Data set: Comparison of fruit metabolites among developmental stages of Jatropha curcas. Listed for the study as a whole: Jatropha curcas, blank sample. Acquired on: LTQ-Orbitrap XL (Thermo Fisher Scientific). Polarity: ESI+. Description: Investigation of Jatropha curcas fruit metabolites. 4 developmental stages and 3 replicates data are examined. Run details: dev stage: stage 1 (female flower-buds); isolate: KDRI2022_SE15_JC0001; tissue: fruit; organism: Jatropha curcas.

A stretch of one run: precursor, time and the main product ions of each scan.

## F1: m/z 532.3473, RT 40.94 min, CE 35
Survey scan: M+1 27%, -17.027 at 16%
497.190 100
353.149 88
514.599 24
335.239 12
261.200 10
243.270 5
513.373 3

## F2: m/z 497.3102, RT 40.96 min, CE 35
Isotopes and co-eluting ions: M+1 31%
335.236 100
479.270 37
443.421 33
461.292 27
261.294 20
369.288 19
351.238 17
243.201 12
405.268 12
387.374 9
333.379 8
315.369 8
303.350 7
425.387 7
377.331 7
327.326 7
173.145 6
159.150 6

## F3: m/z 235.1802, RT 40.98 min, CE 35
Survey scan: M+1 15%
86.041 100
87.144 6
166.134 4

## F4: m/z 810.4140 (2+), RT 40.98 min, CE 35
736.614 100
680.141 49
802.051 25
737.529 22
1164.481 17
722.715 14
788.577 11
1165.469 11
681.176 9
787.804 9
1065.421 8
1221.459 8
666.567 7
665.893 6
1222.493 5
801.416 5
1066.485 5
1166.537 5

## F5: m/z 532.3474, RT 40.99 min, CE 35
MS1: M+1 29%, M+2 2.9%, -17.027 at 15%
353.275 100
497.371 95
514.471 20
335.175 17
513.484 10
487.117 8
515.259 5
505.901 3
279.331 2
431.133 2

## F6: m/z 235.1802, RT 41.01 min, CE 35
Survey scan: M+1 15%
86.039 100
87.047 6
166.082 3

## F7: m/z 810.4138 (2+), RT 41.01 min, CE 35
736.618 100
680.136 47
801.922 22
1164.488 18
737.585 17
666.127 12
1165.521 11
681.151 9
787.852 9
723.126 9
788.603 8
1065.473 7
1221.487 7
722.381 7
1222.522 6
1066.530 4
1166.530 4
728.072 4

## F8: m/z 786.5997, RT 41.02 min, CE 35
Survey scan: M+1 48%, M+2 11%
524.477 100
502.321 60
506.102 28
739.817 23
265.154 22
320.265 21
768.140 18
746.452 17
708.083 14
499.382 13
337.891 13
553.836 12
486.579 12
688.130 11
303.031 10
403.825 9
767.165 9
643.886 9

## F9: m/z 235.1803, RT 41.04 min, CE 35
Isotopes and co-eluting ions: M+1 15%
86.074 100
87.091 6
166.168 4

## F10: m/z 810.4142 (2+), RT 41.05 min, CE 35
737.061 100
736.401 99
679.814 45
802.042 43
680.414 36
1164.453 32
666.082 24
1165.536 22
788.513 16
787.901 15
681.157 15
722.388 13
1221.483 13
1065.469 12
1066.538 10
723.162 10
738.071 10
1222.549 9

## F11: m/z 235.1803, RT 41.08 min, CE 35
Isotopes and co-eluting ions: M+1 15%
86.078 100
87.078 5
166.172 4

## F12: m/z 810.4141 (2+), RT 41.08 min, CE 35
736.598 100
680.051 50
802.039 29
737.662 22
1164.471 20
788.109 16
666.163 13
680.974 12
1165.418 11
722.730 11
1221.489 9
1065.437 7
1166.351 6
994.427 5
723.598 5
793.208 5
1222.519 5
1066.496 5

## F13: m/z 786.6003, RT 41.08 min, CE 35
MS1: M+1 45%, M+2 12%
502.465 100
524.324 67
768.377 54
520.185 54
403.458 50
548.569 36
506.497 31
530.536 24
514.532 21
750.498 20
777.289 19
616.877 19
538.085 17
770.091 16
513.225 16
680.138 13
581.499 13
603.562 12

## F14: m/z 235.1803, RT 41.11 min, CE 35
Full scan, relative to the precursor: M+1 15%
86.049 100
87.075 6
166.106 2

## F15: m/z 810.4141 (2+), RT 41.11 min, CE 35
736.613 100
680.095 45
801.926 30
737.583 21
1164.497 18
722.665 11
1165.458 11
666.077 11
787.848 10
680.897 9
1065.399 7
788.459 7
1221.530 7
793.155 4
1222.506 4
727.882 4
681.535 4
1066.464 4

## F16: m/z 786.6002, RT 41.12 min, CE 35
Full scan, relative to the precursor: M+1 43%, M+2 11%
502.508 100
768.439 44
523.867 22
524.615 22
740.436 19
506.291 17
456.078 15
726.428 14
302.010 13
717.062 11
418.347 10
277.078 9
624.615 9
465.241 8
608.310 7
668.576 7
688.342 7
696.230 6

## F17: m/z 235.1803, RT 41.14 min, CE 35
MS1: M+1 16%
86.041 100
87.057 6
166.025 4

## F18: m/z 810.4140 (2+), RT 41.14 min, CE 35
737.084 100
736.376 95
680.568 53
801.855 42
679.855 42
1164.499 30
1165.513 21
722.607 20
666.099 19
788.597 17
1065.465 15
787.860 15
1221.564 15
802.496 12
738.008 11
994.439 9
1166.516 8
1222.650 7

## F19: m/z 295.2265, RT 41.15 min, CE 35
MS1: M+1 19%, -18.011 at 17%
277.170 100
165.193 3
259.315 3

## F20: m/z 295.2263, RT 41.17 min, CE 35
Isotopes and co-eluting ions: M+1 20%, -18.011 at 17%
277.184 100
278.213 4
165.154 3
259.237 2

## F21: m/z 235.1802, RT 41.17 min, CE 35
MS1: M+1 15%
86.043 100
87.077 6
166.088 3

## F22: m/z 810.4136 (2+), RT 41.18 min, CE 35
736.859 100
802.100 50
680.145 49
1165.533 16
1164.491 15
788.550 12
666.538 10
723.104 9
681.029 8
1065.424 7
1222.498 7
736.097 6
722.397 5
1221.514 5
1066.429 5
665.858 5
787.839 5
1166.529 4

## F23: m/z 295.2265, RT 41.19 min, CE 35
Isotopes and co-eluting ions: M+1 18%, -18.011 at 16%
277.210 100
278.266 5
259.222 2

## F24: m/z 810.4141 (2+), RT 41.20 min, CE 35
736.572 100
680.082 49
1164.484 21
737.492 20
788.102 15
801.750 14
722.623 13
1165.521 11
665.828 9
1221.516 9
666.589 9
680.952 8
793.530 7
1065.466 6
1222.599 6
1066.414 5
723.646 5
727.653 5

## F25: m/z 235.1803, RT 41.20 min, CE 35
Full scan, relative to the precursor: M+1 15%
86.060 100
87.075 5
166.198 3

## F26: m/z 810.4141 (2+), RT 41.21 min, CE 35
736.781 100
680.234 55
802.431 44
737.494 29
1165.517 22
788.532 21
722.948 17
666.252 16
1164.436 14
681.084 14
1222.591 13
801.814 12
1066.494 9
1166.486 7
1065.409 6
1221.356 5
995.562 5
666.946 5

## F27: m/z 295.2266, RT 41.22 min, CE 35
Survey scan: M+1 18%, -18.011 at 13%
277.159 100
278.272 6
165.164 2
259.188 2

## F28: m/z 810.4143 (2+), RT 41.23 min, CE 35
736.338 100
737.089 84
679.881 54
680.622 46
1164.500 30
722.570 22
1165.516 21
801.862 20
787.804 18
666.548 15
788.630 15
1065.520 15
1221.520 13
665.816 12
793.099 10
794.095 9
1222.519 9
994.365 7

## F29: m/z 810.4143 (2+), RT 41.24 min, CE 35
736.643 100
680.528 46
802.467 32
801.803 32
737.460 26
679.763 26
1164.454 19
1165.511 17
722.717 16
788.213 15
666.203 14
1222.538 8
1065.386 8
793.797 7
1066.445 7
1221.560 6
1166.536 6
788.990 5

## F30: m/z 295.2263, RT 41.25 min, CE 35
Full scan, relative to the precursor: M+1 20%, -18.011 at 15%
277.160 100
278.218 3
165.119 3
259.175 3

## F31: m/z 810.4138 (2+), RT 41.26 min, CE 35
737.122 100
736.365 92
680.076 78
1164.493 31
801.850 28
666.127 24
1165.530 18
722.661 18
793.201 13
1065.490 13
1221.558 12
680.898 12
787.842 12
788.578 10
681.513 7
1222.544 7
728.033 7
1066.448 7

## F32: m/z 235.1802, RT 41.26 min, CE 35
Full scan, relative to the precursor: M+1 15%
86.014 100
87.098 6
166.128 4

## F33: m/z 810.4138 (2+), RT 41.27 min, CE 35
737.051 100
680.199 72
802.140 71
736.328 42
1165.521 22
788.597 20
1164.484 20
722.748 19
681.115 16
666.558 14
1222.535 10
1066.418 10
1065.399 9
1221.519 8
665.824 7
793.684 7
1166.612 6
723.484 6

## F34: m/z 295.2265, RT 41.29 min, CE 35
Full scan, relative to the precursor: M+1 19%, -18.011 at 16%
277.177 100
278.230 3
165.174 3

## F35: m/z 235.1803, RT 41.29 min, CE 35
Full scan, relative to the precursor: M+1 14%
86.076 100
87.116 6
166.043 4

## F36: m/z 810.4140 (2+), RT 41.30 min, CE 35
736.691 100
680.473 40
801.841 35
802.550 27
679.781 19
737.513 18
1165.460 17
788.228 16
722.988 16
1164.385 15
666.158 15
1222.532 7
1065.379 7
1221.414 6
1066.417 6
1166.551 5
793.637 5
666.996 4

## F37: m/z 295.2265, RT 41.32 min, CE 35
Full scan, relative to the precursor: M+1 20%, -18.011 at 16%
277.157 100
278.256 3
259.312 2

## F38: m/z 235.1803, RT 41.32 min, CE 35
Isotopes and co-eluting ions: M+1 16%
86.052 100
87.048 6
166.073 3

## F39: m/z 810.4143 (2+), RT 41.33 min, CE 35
736.720 100
680.187 55
801.809 31
802.520 27
737.534 22
1165.484 20
722.909 17
1164.452 15
788.188 14
666.581 11
681.080 10
1222.547 8
665.907 8
1066.440 7
1065.497 6
1221.570 6
789.064 5
994.394 4

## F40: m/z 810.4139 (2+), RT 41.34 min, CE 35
736.387 100
680.087 79
737.052 76
1164.467 27
666.138 21
1165.484 19
801.893 18
681.029 16
788.590 15
787.810 13
723.100 13
1065.416 12
1221.455 11
722.378 10
793.242 9
1222.545 8
794.198 7
1066.436 7

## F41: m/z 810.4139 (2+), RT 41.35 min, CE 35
736.574 100
680.582 30
679.800 26
801.810 24
737.525 19
1164.487 19
788.149 18
722.681 13
1165.544 11
665.863 9
1065.489 8
666.646 7
1221.502 6
802.531 6
793.658 6
1222.539 4
1066.478 4
994.362 4

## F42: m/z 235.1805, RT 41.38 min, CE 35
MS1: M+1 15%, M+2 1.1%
86.039 100
87.077 6
166.093 4

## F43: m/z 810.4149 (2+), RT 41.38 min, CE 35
736.629 100
680.553 27
679.795 23
801.775 21
1164.405 17
788.119 15
737.500 14
666.118 12
1165.511 11
722.465 8
1065.380 7
1221.486 6
723.243 6
802.527 6
793.170 5
1222.514 4
738.127 4
1066.481 4

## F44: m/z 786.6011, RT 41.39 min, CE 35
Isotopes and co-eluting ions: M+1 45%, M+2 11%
502.442 100
403.707 50
768.477 49
524.062 42
568.413 25
767.757 24
548.225 17
680.412 14
728.866 12
485.441 11
302.872 11
444.227 10
740.354 9
466.202 9
630.335 8
506.685 8
524.742 6
750.427 6

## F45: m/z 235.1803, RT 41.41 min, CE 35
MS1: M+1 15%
86.021 100
87.107 6
166.067 4

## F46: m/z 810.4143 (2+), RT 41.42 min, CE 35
736.417 100
737.047 90
680.028 74
801.946 54
1164.423 28
722.636 22
1165.504 21
788.577 19
681.043 18
666.504 14
1065.396 14
787.832 13
1221.509 12
665.868 11
738.009 10
793.965 9
1066.445 8
1222.563 8

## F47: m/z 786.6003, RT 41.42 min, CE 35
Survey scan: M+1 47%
502.247 100
524.429 68
768.114 52
686.644 25
603.526 24
403.735 23
633.993 22
341.349 21
520.328 18
513.361 17
313.352 16
477.484 16
622.404 15
286.961 15
335.312 14
572.443 13
548.040 13
619.417 13

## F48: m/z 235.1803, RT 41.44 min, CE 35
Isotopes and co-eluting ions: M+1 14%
86.023 100
87.024 6
166.116 3

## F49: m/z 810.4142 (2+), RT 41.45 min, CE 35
736.577 100
801.959 30
679.848 29
680.574 26
737.548 20
1164.427 18
788.134 15
722.741 12
1165.521 11
665.996 11
1221.448 8
1065.402 7
793.582 6
1066.494 5
666.910 5
1166.473 5
1222.603 4
728.036 4

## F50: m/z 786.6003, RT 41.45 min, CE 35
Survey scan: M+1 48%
502.422 100
506.256 52
524.459 49
513.445 38
519.043 23
275.073 20
603.422 19
742.740 17
739.674 17
403.924 17
575.281 17
305.298 15
517.356 14
743.477 13
394.431 12
768.208 12
280.028 11
750.692 11

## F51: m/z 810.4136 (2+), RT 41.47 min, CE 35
736.587 100
679.849 30
680.494 29
737.574 19
1164.426 19
788.088 16
666.155 14
801.783 13
1165.525 11
722.390 8
1221.476 8
723.224 8
1065.486 7
1166.554 5
1222.561 4
1066.489 4
794.034 4
994.444 4

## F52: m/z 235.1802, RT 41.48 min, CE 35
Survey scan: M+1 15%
86.019 100
87.022 6
166.134 4

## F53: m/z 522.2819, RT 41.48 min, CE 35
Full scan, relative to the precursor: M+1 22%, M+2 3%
337.252 100
504.056 12

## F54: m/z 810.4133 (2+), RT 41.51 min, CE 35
736.298 100
680.132 96
736.906 71
737.588 39
1164.496 33
666.063 27
788.114 26
801.738 25
722.669 23
1165.451 21
680.998 16
1221.583 14
1065.442 13
793.609 12
994.379 10
1066.440 9
1222.595 9
1166.479 8

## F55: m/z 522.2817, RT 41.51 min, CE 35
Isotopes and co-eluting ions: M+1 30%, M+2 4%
337.268 100
504.091 12
338.256 3

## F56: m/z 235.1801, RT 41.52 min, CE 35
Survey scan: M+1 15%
86.045 100
87.063 55
166.038 34
151.017 5

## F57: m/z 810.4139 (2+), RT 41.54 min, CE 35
736.593 100
679.828 30
680.594 27
1164.406 17
737.558 15
666.100 12
722.624 12
802.022 11
1165.438 11
787.846 10
788.610 9
1065.421 8
1221.549 7
793.571 7
994.420 5
1222.489 5
1066.395 4
1166.469 4

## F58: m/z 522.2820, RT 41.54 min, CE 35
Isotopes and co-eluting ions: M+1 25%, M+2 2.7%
337.290 100
504.053 10
338.382 4

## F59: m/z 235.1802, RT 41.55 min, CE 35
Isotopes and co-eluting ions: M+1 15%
86.086 100
87.051 60
166.059 39
151.073 5

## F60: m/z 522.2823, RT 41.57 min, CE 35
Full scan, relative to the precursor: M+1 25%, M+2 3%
337.283 100
504.136 11
338.341 3

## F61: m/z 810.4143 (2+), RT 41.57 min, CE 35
737.072 100
736.362 99
680.083 84
1164.441 36
801.878 25
722.657 23
666.102 20
1165.531 20
1221.573 17
788.550 16
681.039 15
1065.484 15
787.797 13
794.094 9
793.151 9
1222.583 8
728.218 8
737.980 8

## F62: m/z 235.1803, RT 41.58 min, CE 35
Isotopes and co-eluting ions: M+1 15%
86.089 100
87.074 53
166.097 36
151.153 5

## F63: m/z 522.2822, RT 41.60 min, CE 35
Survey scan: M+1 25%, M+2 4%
337.209 100
504.162 10
338.279 6

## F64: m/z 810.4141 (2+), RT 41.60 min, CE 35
736.604 100
680.573 29
679.786 27
1164.457 19
788.056 15
737.571 15
1165.534 13
802.015 13
666.065 13
722.464 8
793.448 8
1221.489 7
1065.518 6
723.104 6
1222.504 5
1166.521 5
994.472 4
1066.439 4

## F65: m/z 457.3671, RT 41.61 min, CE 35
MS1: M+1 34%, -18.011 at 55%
439.271 100
421.280 40
235.150 14
217.271 11
403.389 9
191.223 7
285.314 4
189.180 3
241.244 3
243.263 2
201.252 2
209.175 2
163.164 2
159.150 2

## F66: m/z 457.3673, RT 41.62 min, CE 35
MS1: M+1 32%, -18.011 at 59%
439.264 100
421.256 45
403.324 11
235.073 10
217.158 7
205.264 5
191.217 5
440.276 4
285.199 4
265.175 3
241.200 2
422.329 2
243.304 2
173.157 2

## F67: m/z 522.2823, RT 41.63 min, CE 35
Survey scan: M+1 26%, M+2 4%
337.279 100
504.056 11
338.272 3

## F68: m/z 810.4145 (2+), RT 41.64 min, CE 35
680.078 100
736.349 99
737.016 82
801.978 71
1164.433 39
666.065 25
788.139 22
722.613 22
1165.577 20
1065.485 15
1221.562 14
994.481 9
1222.472 9
793.546 8
1066.579 8
680.910 7
1166.547 6
788.901 6

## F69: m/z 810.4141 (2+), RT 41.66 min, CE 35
736.582 100
680.036 50
1164.498 18
737.510 17
801.777 15
666.062 13
788.677 12
722.667 12
787.810 12
680.973 10
1165.472 10
1221.466 9
1065.454 8
1222.542 7
1066.472 5
1166.444 4
793.501 4
794.253 4

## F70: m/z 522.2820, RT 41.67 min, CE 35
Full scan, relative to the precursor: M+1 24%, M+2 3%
337.239 100
504.108 10

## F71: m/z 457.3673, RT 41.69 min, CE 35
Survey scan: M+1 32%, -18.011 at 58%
439.242 100
421.287 48
403.322 13
235.142 10
440.366 7
217.220 7
205.220 5
191.170 5
422.419 4
285.158 4
175.225 2
241.228 2
173.188 2
189.154 2
227.199 2
265.247 2
243.236 2

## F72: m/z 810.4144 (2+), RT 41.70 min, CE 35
736.597 100
680.007 50
1164.413 19
737.524 19
788.160 16
801.781 15
666.135 15
681.071 12
1165.470 12
1065.434 8
722.984 8
1221.507 7
1222.576 6
793.768 5
722.358 5
994.441 4
1066.531 4
1166.514 3

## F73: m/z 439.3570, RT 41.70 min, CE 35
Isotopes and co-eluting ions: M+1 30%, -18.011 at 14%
421.307 100
403.364 15
397.385 6
159.124 5
283.289 5
363.270 5
255.236 4
285.311 4
229.221 4
175.229 3
259.290 3
215.178 3
273.284 3
203.168 3
201.219 3
245.252 3
241.199 2
265.278 2

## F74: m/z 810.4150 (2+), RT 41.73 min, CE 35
736.365 100
737.134 89
680.064 75
1164.449 32
801.931 26
788.084 22
1165.476 17
1221.592 15
665.857 13
1065.467 13
722.374 12
666.576 12
680.896 11
1166.450 9
794.136 9
1222.592 8
727.838 8
793.089 8
